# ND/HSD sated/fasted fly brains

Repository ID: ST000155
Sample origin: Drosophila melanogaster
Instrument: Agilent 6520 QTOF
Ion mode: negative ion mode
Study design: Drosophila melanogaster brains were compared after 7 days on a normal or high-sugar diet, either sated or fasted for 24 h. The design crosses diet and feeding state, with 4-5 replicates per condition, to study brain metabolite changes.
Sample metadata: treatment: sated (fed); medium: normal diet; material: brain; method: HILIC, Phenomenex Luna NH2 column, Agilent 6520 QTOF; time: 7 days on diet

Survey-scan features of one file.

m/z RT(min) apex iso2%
188.056 18.75 1.0e4 -
344.005 18.75 5.8e3 -
156.030 18.80 5.6e3 -
174.041 18.81 3.0e5 2
130.051 18.81 5.6e4 -
196.022 18.81 1.3e4 -
371.071 18.81 7.8e3 -
114.020 18.81 7.5e3 -
115.004 18.81 7.1e3 -
88.041 18.81 6.4e3 -
211.996 18.83 5.2e3 -
119.030 18.95 8.8e3 -
115.013 18.95 7.3e3 -
137.037 18.98 3.3e4 -
133.023 18.98 2.6e4 -
171.015 19.01 6.7e3 -
265.050 19.05 4.2e4 -
259.029 19.08 1.3e4 -
172.965 19.10 2.3e4 -
154.955 19.10 1.6e4 -
174.046 19.16 2.1e4 -
606.077 19.16 6.9e3 6
136.944 19.16 4.3e3 -
336.899 19.18 4.6e3 -
292.895 19.21 5.7e3 -
136.937 19.23 4.6e3 -
172.959 19.26 2.2e4 -
565.048 19.28 5.5e3 -
368.037 19.31 4.8e3 -
346.056 19.33 5.3e4 -
361.074 19.33 2.3e4 -
291.083 19.33 4.5e3 -
444.031 19.35 9.0e3 4
459.051 19.35 4.2e3 -
466.013 19.35 4.2e3 -
121.030 19.41 2.3e5 1
77.041 19.41 1.4e4 -
165.020 19.43 2.0e5 1
284.978 19.45 5.7e3 -
336.886 19.85 7.3e3 -
